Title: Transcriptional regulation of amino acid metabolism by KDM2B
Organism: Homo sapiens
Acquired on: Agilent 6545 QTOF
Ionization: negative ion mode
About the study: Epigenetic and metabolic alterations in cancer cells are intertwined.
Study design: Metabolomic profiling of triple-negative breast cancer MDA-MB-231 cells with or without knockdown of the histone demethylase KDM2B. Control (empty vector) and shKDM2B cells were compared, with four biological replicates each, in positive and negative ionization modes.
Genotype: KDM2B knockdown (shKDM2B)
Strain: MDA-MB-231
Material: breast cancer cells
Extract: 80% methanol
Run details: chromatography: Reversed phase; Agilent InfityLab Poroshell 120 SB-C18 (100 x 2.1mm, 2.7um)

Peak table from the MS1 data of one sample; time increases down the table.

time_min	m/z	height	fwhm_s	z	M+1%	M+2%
12.96	357.1741	4.6e4	6	-	-	-
12.96	120.0440	4.5e4	5	-	-	-
12.96	597.0386	3.7e4	36	-	-	-
12.97	411.0079	1.2e5	112	-	-	-
12.98	487.0203	3.1e5	118	-	-	-
12.98	177.0179	1.6e5	39	-	-	-
12.98	479.0332	1.4e5	112	-	-	-
12.98	406.9952	1.1e5	44	-	-	-
12.98	302.9872	7.3e4	3	-	-	-
12.98	309.1713	6.4e4	5	-	-	-
12.98	603.0480	3.6e4	14	-	-	-
12.99	871.4960	1.7e5	5	1	58	42
13.01	252.9895	6.2e4	8	-	-	-
13.02	527.0346	9.7e4	93	-	-	-
13.02	326.9891	7.2e4	10	-	-	-
13.02	164.8350	7.0e4	3	-	-	-
13.02	287.1865	4.1e4	5	-	-	-
13.02	531.2457	3.3e4	5	-	-	-
13.03	397.0112	1.1e5	7	-	-	-
13.03	555.0286	6.0e4	57	1	16	-
13.04	301.1653	1.2e5	5	1	18	-
13.04	458.9892	1.0e5	94	-	-	-
13.04	493.0133	7.1e4	7	-	-	-
13.04	259.1917	4.2e4	4	-	-	-
13.04	267.0101	3.5e4	12	-	-	-
13.04	619.0418	3.4e4	24	-	-	-
13.05	338.9888	1.3e5	13	-	-	-
13.05	299.1859	8.7e4	10	-	-	-
13.05	587.0175	3.5e4	10	-	-	-
13.06	273.1711	1.8e5	4	1	16	-
13.06	304.2134	7.2e4	5	-	-	-
13.06	269.0021	3.5e4	3	-	-	-
13.07	495.0286	1.1e5	113	1	18	-
13.07	313.1479	5.6e4	8	-	-	-
13.07	164.9264	5.1e4	3	-	-	-
13.08	431.0327	1.2e5	47	-	-	-
13.08	481.0308	1.1e5	9	-	-	-
13.08	549.0010	6.6e4	50	-	-	-
13.09	223.1333	1.1e5	4	-	-	-
13.09	344.9973	9.8e4	69	-	-	-
13.10	524.2430	3.9e4	4	-	-	-
13.11	431.2280	2.5e5	5	-	-	-
13.11	461.0437	1.1e5	71	-	-	-
13.11	493.0495	8.2e4	24	-	-	-
13.13	160.9754	5.3e4	26	-	-	-
13.14	312.9909	8.8e4	48	-	-	-
13.14	245.0014	7.8e4	5	-	-	-
13.14	525.0184	6.4e4	7	1	33	-
13.14	591.0470	6.1e4	71	-	-	-
13.14	256.9856	4.5e4	32	-	-	-
13.15	451.0390	2.3e5	123	-	-	-
13.15	322.9933	1.6e5	8	-	-	-
13.15	403.0020	1.5e5	114	-	-	-
13.15	439.0017	1.2e5	145	-	-	-
13.15	443.0146	1.2e5	137	-	-	-
13.15	363.0078	9.8e4	156	-	-	-
13.15	463.0021	9.2e4	26	-	-	-
13.15	495.0085	8.4e4	4	-	-	-
13.15	289.0084	7.1e4	33	-	-	-
13.15	224.9944	4.7e4	10	-	-	-
13.15	473.2390	3.8e4	4	-	-	-
13.18	795.5043	2.4e5	5	1	47	16
13.18	785.4756	2.2e5	5	1	44	37
13.18	283.1013	2.0e5	7	1	14	-
13.18	437.2400	1.3e5	4	-	-	-
13.18	164.8351	9.6e4	39	-	-	-
13.18	187.0426	4.9e4	19	-	-	-
13.18	366.1673	3.3e4	4	-	-	-
13.19	501.1888	6.3e4	6	1	29	-
13.19	310.9942	4.6e4	7	-	-	-
13.19	472.2239	3.4e4	4	-	-	-
13.20	440.9976	2.4e5	94	-	-	-
13.20	337.0289	1.3e5	9	-	-	-
13.20	445.0117	1.1e5	134	-	-	-
13.20	255.1597	8.8e4	4	-	-	-
13.20	581.0049	7.4e4	42	-	-	-
13.20	488.2378	5.8e4	4	-	-	-
13.20	311.0124	4.8e4	21	-	-	-
13.20	269.0030	4.1e4	5	-	-	-
13.21	431.2280	2.8e5	4	1	23	-
13.21	473.0046	2.4e5	112	-	-	-
13.21	483.0083	1.8e5	132	-	-	-
13.21	435.0071	1.8e5	119	-	-	-
13.21	497.0247	1.6e5	130	1	18	-
13.21	481.0127	1.2e5	5	-	-	-
13.21	368.9986	1.1e5	54	1	17	-
13.21	399.0083	1.1e5	25	-	-	-
13.21	495.0286	1.1e5	3	-	-	-
13.21	339.0072	9.9e4	9	-	-	-
13.21	595.0224	8.4e4	92	-	-	-
13.21	308.0496	3.8e4	85	-	-	-
13.23	421.0113	1.5e5	150	-	-	-
13.23	331.0455	1.0e5	29	-	-	-
13.23	485.0250	1.0e5	54	-	-	-
13.23	288.0343	8.8e4	282	-	-	-
13.23	253.0103	3.6e4	66	-	-	-
13.24	533.0069	1.2e5	12	-	-	-
13.24	334.9941	1.0e5	48	-	-	-
13.24	349.0558	8.1e4	11	-	-	-
13.24	326.9889	7.3e4	9	-	-	-
13.24	302.9874	6.4e4	5	-	-	-
13.24	541.0510	6.2e4	6	-	-	-
13.24	229.9158	4.1e4	79	-	-	-
13.24	520.0303	3.8e4	54	-	-	-
13.24	633.0198	3.4e4	19	-	-	-
13.25	425.0063	8.6e4	10	-	-	-
13.25	575.0157	6.9e4	52	-	-	-
13.26	164.9264	5.3e4	6	-	-	-
13.27	337.0095	1.2e5	18	-	-	-
13.27	271.1917	6.7e4	8	1	18	-
13.27	268.9855	6.0e4	10	-	-	-
13.27	348.0598	4.6e4	52	-	-	-
13.27	182.9874	3.8e4	22	-	-	-
13.28	244.9851	7.5e4	58	-	-	-
13.28	525.0188	6.5e4	5	-	-	-
13.28	283.0006	6.2e4	19	-	-	-
13.28	456.0178	4.5e4	91	-	-	-
13.28	506.0147	4.0e4	65	-	-	-
13.28	605.0252	4.0e4	54	-	-	-
13.29	333.0775	2.7e5	4	-	-	-
13.29	417.0167	1.6e5	117	1	17	-
13.29	264.9905	1.5e5	7	1	11	-
13.29	393.0625	1.5e5	3	1	22	-
13.29	399.0261	1.0e5	4	-	-	-
13.29	395.0145	9.4e4	121	-	-	-
13.29	461.0431	8.7e4	8	1	19	-
13.29	425.0235	8.0e4	4	1	16	-
13.34	495.0085	8.4e4	9	-	-	-
13.34	637.0326	3.6e4	45	-	-	-
13.35	301.1653	1.4e5	5	-	-	-
13.35	609.0391	6.8e4	63	-	-	-
13.35	287.1865	3.6e4	8	-	-	-
13.36	348.0875	1.6e5	4	-	-	-
13.36	396.9924	1.1e5	7	-	-	-
13.36	332.9984	9.5e4	26	-	-	-
13.36	285.2072	8.9e4	13	1	18	-
13.36	394.0936	5.3e4	4	-	-	-
13.36	498.2905	3.4e4	4	-	-	-
13.37	187.1330	1.8e5	5	-	-	-
13.37	501.0371	1.7e5	112	-	-	-
13.37	471.0082	1.3e5	109	-	-	-
13.37	358.0379	3.3e4	103	-	-	-
13.38	243.1598	1.8e5	7	1	16	-
13.38	397.0111	1.2e5	19	-	-	-
13.38	376.9851	1.1e5	5	-	-	-
13.38	399.0074	1.0e5	4	-	-	-
13.38	495.0286	9.6e4	9	-	-	-
13.39	266.1144	1.6e5	4	-	-	-
13.39	269.1394	9.7e4	5	-	-	-
13.39	223.1336	4.7e4	5	-	-	-
13.39	182.8958	3.5e4	3	-	-	-
13.41	227.1283	4.7e4	5	-	-	-
13.42	325.1476	1.5e5	9	1	17	-
13.42	295.6093	3.8e4	6	-	-	-
13.43	322.9933	1.5e5	18	-	-	-
13.43	407.0144	1.0e5	16	-	-	-
13.43	461.0048	9.2e4	42	-	-	-
13.43	563.0164	8.8e4	64	-	-	-
13.43	239.0592	4.3e4	11	-	-	-
13.43	286.9956	4.3e4	10	-	-	-
13.43	278.0572	4.1e4	30	-	-	-
13.43	502.0391	3.5e4	89	-	-	-
13.45	374.9896	1.6e5	5	-	-	-
13.45	481.0308	1.2e5	72	-	-	-
13.45	425.0053	1.1e5	58	-	-	-
13.45	338.9888	1.0e5	17	-	-	-
13.45	525.0548	8.2e4	11	-	-	-
13.47	429.0175	9.5e4	4	-	-	-
13.47	647.0364	3.4e4	28	-	-	-
13.47	314.9885	4.4e4	12	-	-	-
13.47	287.1504	4.1e4	4	-	-	-
13.49	116.9271	1.6e5	36	-	-	-
13.49	511.0402	1.2e5	74	-	-	-
13.49	396.9919	1.1e5	11	-	-	-
13.49	413.0048	9.8e4	129	-	-	-
13.49	393.0164	9.0e4	8	-	-	-
13.49	337.0290	8.8e4	6	-	-	-
13.49	349.0558	7.2e4	11	-	-	-
13.49	292.0491	7.1e4	348	-	-	-
13.49	677.0251	4.3e4	59	-	-	-
13.49	416.0606	3.9e4	91	-	-	-
13.50	310.9944	4.0e4	5	-	-	-
13.51	160.9754	5.3e4	7	-	-	-
13.52	467.0148	1.7e5	119	-	-	-
13.52	375.0070	1.1e5	14	-	-	-
13.52	325.0092	8.0e4	6	-	-	-
13.52	394.9951	7.7e4	8	-	-	-
13.52	213.1489	7.3e4	4	-	-	-
13.52	669.0404	4.2e4	7	-	-	-
13.52	195.1381	3.7e4	5	-	-	-
13.53	519.0276	2.3e5	103	-	-	-
13.53	515.0148	1.6e5	124	-	-	-
13.53	377.0039	9.4e4	21	-	-	-
13.53	573.0195	5.3e4	30	-	-	-
13.53	315.1809	4.7e4	5	-	-	-
13.53	603.0476	3.9e4	11	-	-	-
13.53	474.0085	3.7e4	52	-	-	-
13.54	273.1712	4.8e4	6	-	-	-
13.54	295.0605	4.3e4	5	-	-	-
13.54	182.8959	3.6e4	11	-	-	-
13.55	547.0208	1.5e5	109	-	-	-
13.55	490.9949	1.3e5	108	-	-	-
13.55	376.9853	8.1e4	6	-	-	-
13.55	313.1482	7.9e4	10	1	20	-
13.55	253.1445	4.7e4	5	-	-	-
13.56	457.0125	8.1e4	4	-	-	-
13.56	317.1969	4.4e4	5	-	-	-
13.56	605.0242	4.0e4	9	1	42	-
13.57	415.0023	1.1e5	65	-	-	-
13.57	513.0371	9.5e4	13	1	22	-
13.57	463.0019	8.9e4	48	-	-	-
13.57	581.0038	5.5e4	7	-	-	-
13.57	293.0687	4.4e4	26	-	-	-
13.58	505.0103	2.8e5	101	-	-	-
13.58	380.9983	8.4e4	7	-	-	-
13.58	559.0409	7.4e4	7	-	-	-
13.58	607.0235	4.7e4	51	-	-	-
13.58	625.0108	4.2e4	8	-	-	-
13.58	623.0563	3.7e4	49	-	-	-
13.58	146.0108	3.5e4	53	-	-	-
13.58	259.1917	3.4e4	5	-	-	-
13.59	485.1929	1.6e5	5	1	25	-
13.59	449.0242	1.4e5	115	-	-	-
13.59	529.0315	1.4e5	93	-	-	-
13.59	243.1599	1.3e5	4	-	-	-
13.59	563.0164	7.2e4	7	-	-	-
13.59	637.0318	4.2e4	9	-	-	-
13.59	311.0126	3.6e4	20	-	-	-
13.60	457.0311	8.6e4	4	-	-	-
13.60	613.0101	6.7e4	37	-	-	-
13.62	627.0275	6.6e4	92	-	-	-
13.62	312.9912	4.6e4	44	-	-	-
13.63	565.0131	1.3e5	41	-	-	-
13.63	277.1812	6.0e4	7	-	-	-
13.63	287.0395	5.3e4	7	-	-	-
13.64	349.0559	6.8e4	5	-	-	-
13.65	355.1764	2.0e5	5	1	15	-
13.65	323.0140	1.4e5	23	-	-	-
13.65	215.1650	1.1e5	5	-	-	-
13.65	428.9986	8.7e4	14	-	-	-
13.65	126.9999	6.7e4	358	-	-	-
13.65	607.0612	5.0e4	5	-	-	-
13.65	377.1588	3.7e4	4	-	-	-
13.65	194.0298	6.0e4	74	-	-	-
13.67	270.1715	8.6e4	4	-	-	-
13.68	314.9879	4.0e4	4	-	-	-
13.70	575.0533	5.2e4	4	-	-	-
13.70	289.0088	5.0e4	6	-	-	-
13.70	117.0179	1.6e5	11	-	-	-
13.70	407.0142	8.0e4	6	-	-	-
13.70	160.9754	6.6e4	17	-	-	-
13.70	244.1372	4.0e4	7	-	-	-
13.71	395.0136	7.7e4	5	-	-	-
13.71	237.1495	5.3e4	5	-	-	-
13.72	295.0003	3.7e4	5	-	-	-
13.73	397.0111	9.1e4	11	-	-	-
13.73	431.0327	8.7e4	10	-	-	-
13.73	243.1599	5.1e4	6	-	-	-
13.73	182.9874	3.8e4	18	-	-	-
13.74	527.0146	1.0e5	29	-	-	-
13.74	495.0084	9.5e4	20	-	-	-
13.74	339.0075	6.7e4	59	-	-	-
13.74	655.0220	4.2e4	10	-	-	-
13.74	315.0073	4.0e4	8	-	-	-
13.75	565.0507	1.1e5	7	1	25	-
13.75	475.0210	1.0e5	107	-	-	-
13.75	429.0176	9.0e4	4	-	-	-
13.75	383.0146	8.1e4	48	-	-	-
13.75	427.0207	7.9e4	4	-	-	-
13.75	293.0453	3.8e4	5	-	-	-
13.75	269.0043	3.3e4	23	-	-	-
13.76	307.1590	3.3e4	7	-	-	-
13.78	365.0236	2.5e5	6	1	11	52
13.78	401.0496	1.9e5	4	-	-	-
13.78	400.0524	6.7e4	5	-	-	-
13.78	621.0393	5.4e4	10	-	-	-
13.78	414.0679	3.6e4	6	-	-	-
13.78	299.0152	3.6e4	16	-	-	-
13.79	565.0126	1.2e5	4	-	-	-
13.79	447.0274	1.1e5	13	-	-	-
13.79	477.0181	1.0e5	123	-	-	-
13.79	539.0345	8.6e4	83	-	-	-
13.79	406.9950	7.5e4	15	-	-	-
13.79	295.0605	5.1e4	14	-	-	-
13.79	442.0598	4.2e4	4	-	-	-
13.79	251.9686	3.8e4	8	-	-	-
13.79	162.0423	3.6e4	28	-	-	-
13.80	513.0183	1.0e5	15	-	-	-
13.80	380.9974	1.0e5	18	-	-	-
13.80	363.0064	6.6e4	9	-	-	-
13.80	267.1602	6.0e4	5	-	-	-
13.80	641.0451	5.0e4	26	-	-	-
13.81	537.0181	2.2e5	97	-	-	-
13.81	535.0218	9.7e4	88	-	-	-
13.81	382.9956	8.4e4	13	-	-	-
13.81	333.0377	6.2e4	7	-	-	-
13.81	286.9962	4.4e4	7	-	-	-
13.81	336.1462	3.9e4	5	-	-	-
13.81	329.2337	3.6e4	8	-	-	-
13.82	691.0426	5.5e4	34	-	-	-
13.82	301.1206	4.9e4	4	-	-	-
13.84	313.1483	2.4e5	5	1	19	-
13.84	392.9981	9.2e4	58	-	-	-
13.85	283.1916	9.5e4	11	1	17	-
13.86	452.9988	1.2e5	76	-	-	-
13.86	396.9913	9.1e4	9	-	-	-
13.86	215.0416	6.7e4	249	-	-	-
13.86	603.0084	4.4e4	5	-	-	-
13.87	525.0178	8.4e4	84	-	-	-
13.87	623.0354	4.6e4	7	-	-	-
13.87	314.9883	4.5e4	32	-	-	-
13.88	327.1642	1.8e5	9	1	17	-
13.88	394.9951	8.3e4	36	-	-	-
13.88	647.0545	3.4e4	8	-	-	-
13.89	447.0074	1.2e5	50	1	18	-
13.89	503.0153	1.1e5	79	-	-	-
13.89	709.0330	4.6e4	6	-	-	-
13.89	631.0026	3.3e4	3	-	-	-
13.90	579.0289	1.4e5	104	-	-	-
13.90	360.9910	1.1e5	22	-	-	-
13.90	541.0302	8.2e4	39	-	-	-
13.90	575.0525	6.3e4	17	-	-	-
13.90	657.0175	3.4e4	15	-	-	-
13.91	551.0324	1.9e5	97	-	-	-
13.91	533.0418	1.7e5	94	-	-	-
13.91	401.0049	1.2e5	49	-	-	-
13.91	543.0470	1.1e5	90	-	-	-
13.91	511.0402	9.7e4	7	-	-	-
13.91	518.1789	7.7e4	6	1	34	-
13.91	613.0093	6.3e4	16	-	-	-
13.91	201.0220	3.3e4	37	-	-	-
13.92	561.0366	1.3e5	121	-	-	-
13.92	565.0492	1.2e5	10	-	-	-
13.92	507.0282	8.5e4	84	-	-	-
13.92	367.0016	7.1e4	56	-	-	-
13.92	287.0396	4.5e4	5	-	-	-
13.92	324.9910	4.4e4	45	-	-	-
13.93	599.0361	6.0e4	3	-	-	-
13.93	301.2023	5.1e4	6	-	-	-
13.93	653.0465	3.4e4	36	-	-	-
13.94	523.0012	1.7e5	104	1	17	-
13.94	499.0206	1.3e5	111	-	-	-
13.94	399.0072	1.1e5	72	-	-	-
13.94	509.0245	9.5e4	99	1	22	-
13.94	521.0048	9.3e4	106	-	-	-
13.94	607.0212	5.1e4	11	-	-	-
13.95	187.1330	9.1e4	3	-	-	-
13.95	333.0376	5.8e4	6	-	-	-
13.95	663.0079	4.0e4	15	-	-	-
13.97	286.0416	3.9e4	97	-	-	-
13.98	428.9986	8.7e4	11	-	-	-
13.98	336.1460	5.4e4	4	-	-	-
13.99	397.0110	7.7e4	3	-	-	-
13.99	631.0234	3.7e4	7	-	-	-
14.00	485.0055	1.4e5	78	-	-	-
14.00	162.0188	9.9e4	5	-	-	-
14.00	417.0165	9.6e4	7	-	-	-
14.00	257.1761	6.4e4	5	-	-	-
14.00	602.0338	3.6e4	62	-	-	-
14.01	555.0072	1.6e5	81	-	-	-
14.01	287.2233	1.4e5	6	1	20	-
14.01	350.0517	9.4e4	181	-	-	-
14.01	593.0441	8.7e4	57	-	-	-
14.02	332.0418	1.2e5	328	-	-	-
14.02	511.0210	9.4e4	11	-	-	-
14.02	527.0146	9.0e4	71	-	-	-
14.02	571.0410	6.4e4	72	-	-	-
14.02	363.0068	6.1e4	19	-	-	-
14.03	488.9990	9.4e4	82	-	-	-
14.03	238.0368	4.6e4	65	-	-	-
14.03	299.1864	8.0e4	6	-	-	-
14.04	269.1762	6.1e4	4	-	-	-
14.04	631.0438	3.6e4	6	-	-	-
14.04	552.0367	3.6e4	83	-	-	-
14.05	380.9978	7.5e4	11	-	-	-
14.05	286.9966	4.7e4	22	-	-	-
14.05	251.9687	3.6e4	5	-	-	-
14.06	479.0140	9.6e4	37	-	-	-
14.06	457.0105	9.4e4	68	-	-	-
14.06	431.0137	8.9e4	12	-	-	-
14.06	567.0271	8.0e4	9	-	-	-
14.06	349.0558	7.3e4	22	-	-	-
14.06	381.0165	6.6e4	12	-	-	-
14.06	641.0246	4.0e4	7	-	-	-
14.07	517.0119	1.2e5	101	-	-	-
14.07	559.0222	8.7e4	78	-	-	-
14.07	538.0204	4.4e4	74	-	-	-
14.07	653.0465	4.3e4	23	-	-	-
14.07	657.0182	3.3e4	8	-	-	-
14.08	116.9273	1.4e5	5	-	-	-
14.08	563.0335	1.1e5	83	-	-	-
14.08	609.0374	5.6e4	13	-	-	-
14.08	659.0346	5.4e4	66	-	-	-
14.09	493.0111	1.0e5	109	-	-	-
14.09	395.0134	8.4e4	12	-	-	-
14.09	406.9950	7.0e4	28	-	-	-
14.09	397.0110	6.8e4	10	-	-	-
14.09	623.0352	6.0e4	39	-	-	-
14.09	649.0335	4.4e4	52	-	-	-
14.09	427.0019	8.7e4	56	-	-	-
